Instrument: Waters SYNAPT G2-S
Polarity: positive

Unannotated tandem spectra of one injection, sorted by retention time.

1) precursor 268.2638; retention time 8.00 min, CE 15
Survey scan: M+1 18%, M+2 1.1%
268.2652:999
263.2231:69
236.0873:73
234.8398:127
234.1681:173
220.9296:85
217.8786:71
210.2493:97
193.1940:79
165.9244:103
159.1184:75
150.9379:67
148.0887:73
110.0616:81

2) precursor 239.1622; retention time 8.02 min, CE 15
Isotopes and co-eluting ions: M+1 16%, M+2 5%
210.8127:589
202.0074:666
190.0419:819
168.0697:819
158.0715:999
156.9243:563
156.8894:587
145.1018:461
124.0800:563

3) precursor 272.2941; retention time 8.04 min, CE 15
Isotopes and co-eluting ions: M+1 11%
270.1146:366
263.0435:366
213.1270:999
200.9672:536
199.1312:439
184.0021:366
172.9862:390
161.1012:634
148.1217:901
131.9168:853
120.0458:553
107.0807:487

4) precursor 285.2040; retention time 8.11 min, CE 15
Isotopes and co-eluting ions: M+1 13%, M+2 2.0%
285.2080:874
285.2021:888
239.1832:868
214.1556:550
203.2604:762
185.0085:736
174.8631:815
140.8937:657
136.0995:526
136.0159:605
131.0883:894
126.1171:920
115.9650:999
106.0767:999

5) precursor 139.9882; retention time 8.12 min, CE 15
100.9582:999

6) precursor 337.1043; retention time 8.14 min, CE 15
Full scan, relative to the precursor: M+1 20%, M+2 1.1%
337.1058:999
334.9243:140
324.7647:160
323.6622:170
288.9650:137
230.0645:154
221.7621:117
214.7510:154
182.9493:237
174.0847:120
171.0142:113
146.9956:117
124.1219:184
112.0023:154

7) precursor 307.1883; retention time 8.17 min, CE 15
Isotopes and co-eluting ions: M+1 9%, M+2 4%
295.1299:674
263.1805:488
253.8925:534
233.0836:488
226.8981:999
219.1202:929
209.8731:697
207.1873:465
187.1283:488
174.0200:859
163.0368:720
156.9857:906
134.9743:674
117.9431:720

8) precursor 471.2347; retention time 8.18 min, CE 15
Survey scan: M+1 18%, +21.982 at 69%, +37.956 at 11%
453.2623:360
452.1904:460
421.4427:699
413.5006:380
397.7282:939
363.1746:659
345.1794:679
339.8121:400
266.0359:380
260.8390:999
200.8620:819
183.0967:460
183.0440:360
104.9913:440

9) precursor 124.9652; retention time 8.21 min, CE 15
123.3144:354
120.0425:999

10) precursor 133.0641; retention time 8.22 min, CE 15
116.0590:999

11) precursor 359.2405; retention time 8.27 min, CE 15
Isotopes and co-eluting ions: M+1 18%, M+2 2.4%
359.2412:999
355.0851:26
338.1124:15
303.3411:21
300.2127:24
297.7660:17
284.9510:16
281.2320:15
244.1894:18
242.0131:22
222.8640:20
148.8540:17
142.9528:16
105.0710:17

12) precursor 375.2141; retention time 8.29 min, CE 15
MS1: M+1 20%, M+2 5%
360.6812:529
358.3105:431
336.8875:450
264.0657:529
255.2293:725
254.8202:999
234.8295:274
229.0297:470
214.0758:509
185.1546:392
183.8036:294
149.9512:607
119.0841:862
105.0711:313

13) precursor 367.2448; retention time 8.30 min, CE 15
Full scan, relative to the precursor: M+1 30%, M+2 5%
329.1765:326
328.2001:387
327.0974:367
321.2448:387
313.9225:897
300.9683:347
300.8684:326
280.0445:489
254.8376:408
184.8858:469
171.9166:306
168.0918:999
167.9831:408
161.8741:306

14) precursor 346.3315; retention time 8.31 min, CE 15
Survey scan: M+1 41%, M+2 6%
298.3091:333
289.1221:714
272.8089:999
261.1133:357
259.1357:523
254.2484:476
245.1533:404
208.0053:571
194.1130:333
176.0451:523
155.0846:975
146.1004:357
129.0660:357
103.9717:452

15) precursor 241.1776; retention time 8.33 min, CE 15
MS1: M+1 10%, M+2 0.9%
229.8781:500
226.1596:999
220.8806:500
208.1030:464
203.1551:624
196.1007:553
187.2316:892
182.9357:553
171.0356:535
169.8259:518
138.0397:518
133.1534:463
128.1137:606
126.1708:518

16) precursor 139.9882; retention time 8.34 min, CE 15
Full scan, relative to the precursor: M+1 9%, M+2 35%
136.9018:999
135.8782:552
123.6427:710
116.0608:631

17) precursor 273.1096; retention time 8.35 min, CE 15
268.0120:638
260.2332:472
256.0585:500
253.2023:444
221.7730:749
214.1562:416
188.0780:638
178.0692:831
149.9302:999
134.8943:439
130.8975:721
124.0462:638
117.0689:833
103.1208:555

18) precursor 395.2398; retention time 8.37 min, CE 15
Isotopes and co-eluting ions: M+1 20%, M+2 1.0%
384.7617:794
374.7363:512
356.2242:717
333.2035:563
322.3111:871
321.1350:999
291.1187:435
271.1321:538
267.0826:410
241.1240:922
212.9962:615
211.1312:589
186.8891:435
109.9831:640

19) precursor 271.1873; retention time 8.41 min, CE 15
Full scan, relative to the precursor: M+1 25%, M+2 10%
271.1898:627
253.1172:353
231.1381:627
191.9146:529
185.0929:411
175.1127:294
171.0996:294
170.9099:431
164.0011:646
154.0646:999
151.0053:783
133.0889:372
128.9281:411
110.9760:448

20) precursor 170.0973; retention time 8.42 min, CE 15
170.0960:999
156.0224:542
118.0631:506
117.0586:542
110.0800:759

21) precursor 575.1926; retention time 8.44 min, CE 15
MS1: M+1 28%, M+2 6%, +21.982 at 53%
534.9624:322
533.9620:451
531.3416:258
513.1496:419
464.7716:226
433.0067:258
411.6857:306
399.3242:451
391.7667:822
389.2128:999
315.1126:467
241.8878:370
204.0595:548
167.0079:516

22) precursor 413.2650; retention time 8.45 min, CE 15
397.2294:599
372.1262:885
371.1573:514
358.1407:485
351.2374:999
297.1019:428
293.1320:428
267.1422:428
216.8396:457
200.1100:771
174.8648:457
143.0044:542
116.0495:771

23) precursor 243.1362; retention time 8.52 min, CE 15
233.0630:423
225.0337:341
215.1442:658
209.1912:400
206.8297:447
206.0918:376
191.7752:388
156.1867:329
155.0835:329
145.0782:458
143.9693:999
139.1383:376
106.9570:306
102.1325:341

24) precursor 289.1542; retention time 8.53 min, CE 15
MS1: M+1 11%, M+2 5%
270.0729:326
265.9627:673
252.0993:565
251.2491:434
249.2969:413
224.1214:304
210.9810:456
193.9354:326
187.1503:542
183.0312:652
159.1084:999
158.0437:586
151.1218:478
113.8867:326

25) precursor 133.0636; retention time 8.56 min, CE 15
121.0856:999

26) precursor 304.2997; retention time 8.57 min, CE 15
262.1412:314
236.1078:351
221.0852:314
216.8877:999
158.0960:684
156.8926:278
150.0865:351

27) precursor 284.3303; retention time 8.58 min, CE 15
284.3333:999
212.1295:374
210.0671:647
202.8579:273
195.1879:431
188.0950:474
176.8624:201
157.8600:273
156.8899:216
136.9704:216
135.0998:259
116.9258:201
105.0727:747

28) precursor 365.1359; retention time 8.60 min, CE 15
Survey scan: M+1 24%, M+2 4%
361.6734:827
335.2458:827
318.7027:758
315.7568:947
307.8231:672
297.6734:792
296.1524:844
292.2307:896
270.0428:999
218.1561:879
199.8941:844
123.1173:964
119.0875:655
108.9706:930

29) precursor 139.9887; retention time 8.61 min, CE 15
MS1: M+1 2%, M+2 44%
137.8663:999

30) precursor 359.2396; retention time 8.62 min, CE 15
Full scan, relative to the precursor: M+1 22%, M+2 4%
359.2392:999
356.4029:34
326.8144:45
296.3354:54
281.7568:64
259.1317:48
242.9660:36
220.1718:43
177.0510:39
164.0947:123
139.0712:56
129.0646:34
119.0848:188
105.0688:45

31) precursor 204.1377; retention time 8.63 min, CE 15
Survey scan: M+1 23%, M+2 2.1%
204.1364:593
191.0847:465
189.1648:593
188.1082:999
174.0904:656
173.0354:468
169.9155:562
169.8781:468
163.1228:468
150.0228:843
123.0160:624
116.1002:624
116.0443:531

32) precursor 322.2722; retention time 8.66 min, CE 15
313.3148:660
312.2373:535
312.0346:892
306.2179:518
285.9395:642
282.2143:535
257.9860:803
222.0160:571
206.0963:660
174.8660:731
166.0534:589
124.9991:839
120.0810:571
117.0554:999

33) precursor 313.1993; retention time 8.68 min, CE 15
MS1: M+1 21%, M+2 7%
313.2026:623
313.1950:657
298.1750:783
292.8108:513
274.9855:567
242.0206:432
214.9944:486
201.0851:675
198.0716:864
195.1145:405
164.1185:513
155.8700:999
149.1311:806
113.9426:756

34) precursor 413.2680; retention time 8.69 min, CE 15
413.2649:632
365.2652:550
359.1779:306
338.0040:347
331.8485:469
302.8115:856
301.1467:999
301.0842:326
256.7526:673
241.0936:387
222.1895:408
189.0168:449
145.0640:306
107.0831:469

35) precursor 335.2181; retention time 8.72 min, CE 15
335.2160:974
236.0971:623
198.9677:700
186.9141:768
171.9210:999
166.0754:555
152.9976:703
147.1149:666
134.9729:845

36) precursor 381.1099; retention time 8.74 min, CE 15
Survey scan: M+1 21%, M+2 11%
376.3987:539
358.6640:539
353.7986:592
334.3351:565
311.8837:552
309.8611:513
305.1070:776
304.9713:657
296.0482:500
276.1684:486
243.7520:526
188.8007:999
164.1969:499
132.1597:539

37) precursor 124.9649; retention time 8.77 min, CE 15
125.0905:999
124.0864:656

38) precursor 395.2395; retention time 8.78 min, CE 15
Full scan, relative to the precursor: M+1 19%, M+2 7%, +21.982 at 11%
372.1182:500
349.2280:999
317.9962:369
296.2987:999
296.1576:999
208.0873:434
170.9962:565
145.1002:500
139.0428:517
112.9926:521
101.0966:358

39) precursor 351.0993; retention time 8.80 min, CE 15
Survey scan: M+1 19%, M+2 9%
333.9612:634
323.7826:922
304.7791:826
292.2655:653
255.8456:845
249.2149:672
231.0235:653
230.8774:922
224.1578:672
177.1634:595
151.9224:999
137.8445:768
130.0677:730
106.8605:634

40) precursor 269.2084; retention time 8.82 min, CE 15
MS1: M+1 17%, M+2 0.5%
264.1920:819
254.1237:400
253.1327:280
230.1407:360
214.8486:280
185.9979:480
182.1142:420
173.0744:599
169.1017:280
165.1287:579
165.0688:879
155.0593:320
131.9179:320
123.0499:999

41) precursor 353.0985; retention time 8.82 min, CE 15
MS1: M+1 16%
331.0919:527
311.1948:444
298.1351:472
295.1280:444
279.0305:999
269.1412:527
263.0896:416
254.8691:469
238.1134:943
199.0047:555
192.0742:833
164.9193:583
162.8666:777
136.8770:666

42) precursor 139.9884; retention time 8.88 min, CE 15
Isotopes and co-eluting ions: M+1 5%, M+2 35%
113.0717:999

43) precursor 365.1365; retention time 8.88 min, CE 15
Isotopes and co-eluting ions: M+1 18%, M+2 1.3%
365.1395:999
365.1311:458
345.0474:123
329.4030:156
320.2551:110
309.1659:208
277.1215:143
251.1458:143
179.0879:195
170.0598:123
162.1365:182
118.8896:227
106.0073:149
104.9995:234

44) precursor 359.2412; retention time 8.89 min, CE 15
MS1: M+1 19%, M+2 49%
359.2392:999
292.8662:71
287.0884:60
222.9048:56
185.0155:128
184.8867:180
178.9604:64
156.9799:83
142.1063:71
105.0012:282

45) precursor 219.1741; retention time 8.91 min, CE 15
205.0513:999
165.0729:416
147.0897:555
143.0739:416
140.8967:664
136.0214:527
133.0784:611
122.9762:416
120.0910:527
105.0684:439

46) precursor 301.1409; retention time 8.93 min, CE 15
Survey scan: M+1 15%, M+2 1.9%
288.1797:770
264.8509:916
263.9928:812
260.2027:728
257.7275:916
228.1853:812
228.0566:978
190.1454:624
189.1607:853
178.0809:999
152.0706:687
150.8508:833
138.8985:583
122.0681:583

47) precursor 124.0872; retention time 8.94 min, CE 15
124.0903:999
122.9753:961

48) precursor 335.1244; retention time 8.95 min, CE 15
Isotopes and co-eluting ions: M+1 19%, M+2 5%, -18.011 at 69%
320.2904:138
289.3425:144
285.7957:232
272.0109:999
256.9968:105
241.1917:144
214.9367:160
182.0869:105
172.9439:221
167.9966:155
164.9258:110
148.0893:121
135.0441:221
109.1028:155

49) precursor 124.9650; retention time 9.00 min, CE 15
107.0625:999

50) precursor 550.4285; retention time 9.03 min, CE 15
429.2514:482
406.7592:396
400.3196:568
382.3175:379
233.1029:620
219.0283:379
203.0671:465
201.2431:896
193.0661:568
189.0408:534
140.0678:413
135.0904:482
122.9753:999
115.0952:844

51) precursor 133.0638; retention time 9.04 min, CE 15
126.9625:999
118.1348:644
100.9570:451

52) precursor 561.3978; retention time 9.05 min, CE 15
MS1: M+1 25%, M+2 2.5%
561.3953:999
529.3256:183
477.4230:108
435.8557:86
398.1008:82
366.0923:86
362.7629:78
359.1899:78
346.0145:108
345.2377:90
296.9082:97
184.8914:108
180.8989:120
118.9965:71

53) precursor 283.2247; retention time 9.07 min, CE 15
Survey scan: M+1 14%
253.0219:708
249.0619:999
241.1340:812
224.2441:749
223.9266:666
176.8594:687
174.8640:728
160.9684:624
147.1030:853
146.0850:645
145.8913:853
138.9216:624
134.0975:958
125.8891:708

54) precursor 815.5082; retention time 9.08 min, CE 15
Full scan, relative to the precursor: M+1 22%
815.5068:999
757.2460:95
742.4286:166
732.2172:151
672.3943:88
654.0990:183
628.4551:130
605.8924:88
546.6004:103
546.4986:98
499.5087:208
409.9481:88
269.8955:75
263.8292:168

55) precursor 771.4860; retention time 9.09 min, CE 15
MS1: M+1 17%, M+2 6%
771.4827:999
744.6760:29
726.7870:34
693.4786:34
688.0984:49
664.4656:37
626.2657:29
551.6065:49
507.2679:49
505.1278:45
413.2278:29
324.9010:46
234.9968:31
218.8991:40

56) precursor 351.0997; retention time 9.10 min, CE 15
348.9465:538
334.1746:845
313.2090:538
240.9885:692
216.8352:896
212.1448:487
202.1184:512
188.0087:845
186.9575:999
186.9135:538
175.0798:845
172.0920:538
163.8899:717
138.8882:587

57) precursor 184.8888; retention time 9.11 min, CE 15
166.0674:435
160.0883:360
147.0753:639
145.0718:400
100.0781:999

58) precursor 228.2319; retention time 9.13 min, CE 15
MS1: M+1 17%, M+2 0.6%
228.2334:999
212.9436:168
212.1433:163
180.1584:174
172.8064:151
169.0872:151
164.1969:180
151.0845:157
147.1028:285
145.1020:209
135.9344:151
125.8284:285
117.0273:320
113.8679:180

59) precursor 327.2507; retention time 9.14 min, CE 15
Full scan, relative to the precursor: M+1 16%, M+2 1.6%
327.2509:999
298.2350:63
293.9369:66
283.1462:66
269.0990:79
263.1271:87
262.8592:66
245.8765:129
215.1065:76
213.1655:103
210.9311:57
194.9588:132
186.2217:84
176.8575:84

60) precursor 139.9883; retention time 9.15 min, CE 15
121.0393:999

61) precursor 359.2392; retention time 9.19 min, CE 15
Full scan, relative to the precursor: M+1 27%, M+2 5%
359.2409:999
344.0945:66
315.3778:55
282.1027:62
261.8382:84
249.0445:106
229.1456:59
190.0297:62
179.0670:55
149.0246:128
119.0842:62
109.0676:102

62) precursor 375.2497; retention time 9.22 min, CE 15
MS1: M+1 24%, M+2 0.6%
375.2522:999
367.8399:49
337.2109:46
337.1835:60
320.1351:146
305.2492:75
302.8518:49
302.0340:54
290.1729:146
282.7535:54
258.2515:92
160.9972:43
148.9259:66
133.1332:51

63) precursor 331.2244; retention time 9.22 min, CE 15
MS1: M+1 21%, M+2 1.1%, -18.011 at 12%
331.2205:365
274.9524:288
264.2274:346
254.3098:288
252.7149:999
241.2670:365
213.1658:288
208.1065:365
198.1233:596
180.8542:692
135.0898:322
129.0648:288
119.0851:788

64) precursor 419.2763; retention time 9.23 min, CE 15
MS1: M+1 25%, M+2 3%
419.2761:999
376.2690:89
376.2604:103
343.3409:58
301.9261:45
293.1284:47
293.0572:41
284.1152:50
262.8731:34
240.8389:41
217.0994:77
155.0689:71
130.9988:65
109.1006:47

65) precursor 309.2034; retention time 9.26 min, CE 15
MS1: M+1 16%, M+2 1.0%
309.1993:999
306.0489:518
292.1499:518
277.0630:542
274.0656:518
254.9506:432
253.2388:456
215.1469:506
203.8439:592
193.1335:814
174.8467:518
157.0322:542
147.8794:542
140.9720:407

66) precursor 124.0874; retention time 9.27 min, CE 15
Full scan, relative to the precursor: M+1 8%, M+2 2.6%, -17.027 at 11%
124.0904:999
111.5931:674
110.8385:824

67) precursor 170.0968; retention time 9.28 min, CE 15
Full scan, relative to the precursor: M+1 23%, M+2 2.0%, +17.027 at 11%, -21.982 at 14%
170.0988:999
166.0660:154
156.0802:428
154.0662:285
152.0670:294
152.0585:308
151.0549:176
129.0698:165
128.0604:165
127.0537:351
124.0124:351
109.1313:505

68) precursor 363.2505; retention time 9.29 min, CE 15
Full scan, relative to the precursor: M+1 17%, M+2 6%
363.2479:999
328.3676:361
322.2034:617
317.0835:468
305.1653:298
286.1284:829
282.8384:298
235.1288:319
201.8622:298
167.9909:510
165.1266:340
144.1032:701
118.9961:383
115.8782:595

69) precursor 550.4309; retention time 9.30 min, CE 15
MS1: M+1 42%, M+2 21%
499.0432:845
488.5196:480
469.9665:999
423.3131:538
419.3446:634
391.1347:519
378.7575:538
313.2242:576
280.0719:615
245.1009:500
177.0757:634
167.9938:500
164.9203:500
135.1131:576

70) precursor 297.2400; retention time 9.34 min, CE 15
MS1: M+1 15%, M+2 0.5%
297.2368:999
282.1878:419
256.0870:225
254.1612:215
218.2078:462
217.8850:215
216.8823:290
213.1047:212
203.0921:258
201.1161:311
197.1595:247
193.8833:387
169.0689:225
149.1305:215

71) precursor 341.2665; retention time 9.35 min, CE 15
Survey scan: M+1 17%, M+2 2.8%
341.2642:999
326.9661:17
313.1207:39
311.7732:19
287.1940:24
259.7900:17
257.9725:38
216.8841:36
205.8877:18
173.0876:19
155.8700:26

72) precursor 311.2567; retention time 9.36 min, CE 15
311.2593:999
297.2568:725
267.1468:746
254.1633:497
229.1455:497
228.1226:642
225.0791:497
216.1536:414
212.1073:413
177.1414:476
161.1003:576
154.0663:414
149.0270:435
149.0217:580

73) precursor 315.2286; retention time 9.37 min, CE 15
300.1748:283
299.1864:415
287.1746:358
273.1511:395
271.1141:358
259.0800:396
202.1676:358
173.1342:490
172.0784:528
162.0901:999
154.9701:584
136.0893:377
130.0654:565
116.0707:434

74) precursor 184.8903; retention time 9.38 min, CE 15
170.0732:250
159.0895:649
155.0715:316
154.1713:266
144.0786:416
131.0739:416
127.0558:316
111.0446:999

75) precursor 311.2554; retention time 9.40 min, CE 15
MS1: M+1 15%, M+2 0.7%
311.2585:999
301.0464:363
290.2763:496
264.9598:408
251.7823:319
248.8031:346
195.8535:399
192.1424:346
172.7929:381
158.1237:594
144.0187:372
142.9245:363
140.0058:346
111.8771:425

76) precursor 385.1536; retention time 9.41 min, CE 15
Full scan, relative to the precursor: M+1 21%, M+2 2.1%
378.9792:333
336.6552:456
328.1046:508
327.1015:999
318.7847:333
308.8395:578
276.0842:403
211.8747:350
199.1924:403
195.9748:315
195.1205:421
190.0918:578
184.8907:736
176.9772:487

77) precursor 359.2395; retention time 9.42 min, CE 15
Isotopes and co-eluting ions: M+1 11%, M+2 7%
359.2408:999
340.3626:55
317.2007:65
313.1987:62
301.1412:52
296.1060:36
280.7282:31
247.1038:34
217.0788:33
200.9859:31
198.9461:31
168.8922:34
164.9876:62
149.0547:33

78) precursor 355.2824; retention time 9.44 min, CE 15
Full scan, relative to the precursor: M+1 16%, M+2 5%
355.2835:999
343.7702:111
316.8631:35
314.9338:45
296.3325:37
269.1420:41
260.7080:41
259.2232:41
250.9671:35
231.0601:37
185.1166:53
184.8903:62
165.8708:43
153.0770:43

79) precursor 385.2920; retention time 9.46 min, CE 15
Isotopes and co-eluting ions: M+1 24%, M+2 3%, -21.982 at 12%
385.2927:999
332.9230:49
313.7670:24
294.1604:28
283.2593:29
256.8859:22
241.2787:29
201.0556:24
198.8652:21
181.8622:22
175.1078:21
157.1738:21
155.0819:22
108.0251:22

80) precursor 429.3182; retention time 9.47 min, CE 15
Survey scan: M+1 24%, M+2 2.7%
429.3154:999
417.1489:57
414.2029:65
387.4628:49
368.9079:57
355.1719:65
354.2062:49
311.3310:42
303.2626:61
296.8978:44
252.2357:52
216.8387:46
209.1070:42
184.8889:42

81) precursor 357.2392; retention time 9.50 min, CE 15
340.3609:383
339.2480:333
338.1893:400
333.1067:350
323.1666:533
320.1516:333
290.0675:283
242.0736:583
186.0398:466
184.8910:999
168.8959:433
149.0232:233
120.9431:583
101.0689:300

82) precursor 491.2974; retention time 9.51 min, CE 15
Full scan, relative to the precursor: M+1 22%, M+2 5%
491.2964:999
453.1024:112
430.2408:200
401.8732:149
374.7671:126
367.1766:126
323.1049:126
286.8321:140
286.8118:107
204.9749:121
196.8772:177
195.1168:112
187.0996:275
184.8899:130

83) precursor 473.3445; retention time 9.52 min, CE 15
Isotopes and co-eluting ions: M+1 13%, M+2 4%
473.3417:999
456.4189:217
416.1406:161
391.2109:341
362.7551:186
329.2183:136
311.1242:155
257.0936:198
213.0098:130
186.9133:211
184.8868:124
169.0894:118
154.9681:130
154.1342:198

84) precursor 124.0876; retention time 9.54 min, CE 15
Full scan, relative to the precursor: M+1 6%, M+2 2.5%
124.0896:545
120.9507:726
119.8378:787
118.8794:636
116.9366:841
116.8771:605
116.0327:818
115.0504:605
113.8512:605
111.1189:666
106.8867:575
101.1392:999

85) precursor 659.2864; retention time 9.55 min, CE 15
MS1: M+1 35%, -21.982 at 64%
659.2952:999
628.1282:157
578.1959:145
510.9692:174
459.0370:166
442.9530:161
416.9957:221
410.9512:140
408.7973:140
407.1410:174
373.2194:140
338.8479:145
258.1525:161
218.8357:255

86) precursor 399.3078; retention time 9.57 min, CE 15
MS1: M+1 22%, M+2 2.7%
399.3092:999
397.1077:25
384.0765:28
357.1408:67
297.1725:50
283.2667:27
283.2605:76
252.0814:32
248.9516:26
240.1503:23
216.8355:25
213.0144:25
197.8766:22
181.0419:65

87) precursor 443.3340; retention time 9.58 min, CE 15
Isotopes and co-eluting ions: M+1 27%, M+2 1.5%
443.3384:999
443.3279:731
407.2872:41
379.1731:46
336.9981:43
331.2240:41
314.8723:46
309.9509:84
267.0989:53
258.0744:99
203.8640:41
184.8909:41
157.1005:71
123.1204:41

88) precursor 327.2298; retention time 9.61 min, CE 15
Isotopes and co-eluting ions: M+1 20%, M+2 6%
322.1034:168
292.7816:236
271.1613:221
256.0782:160
216.8181:152
215.0203:152
209.2456:274
201.8624:168
187.0847:221
186.2222:999
177.8588:198
154.9697:274
128.9842:168
123.0922:435

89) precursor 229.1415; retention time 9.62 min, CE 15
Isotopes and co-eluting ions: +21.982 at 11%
212.0495:589
201.0822:953
190.1101:645
189.1048:590
189.0990:999
188.0855:589
185.0983:533
146.0938:673
145.0756:673
143.0871:643
124.0881:701
123.0828:785
117.0714:673
111.0569:673

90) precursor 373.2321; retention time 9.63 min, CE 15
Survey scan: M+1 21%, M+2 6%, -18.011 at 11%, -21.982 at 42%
340.1333:485
328.2356:885
328.1228:571
327.2268:999
255.1023:456
251.1805:657
248.1418:742
222.0929:999
218.1229:428
216.9720:428
198.1026:742
180.0659:428
175.1238:571
120.0412:819

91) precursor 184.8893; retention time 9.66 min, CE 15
173.0971:999
171.0901:820
130.0672:785
129.0596:999
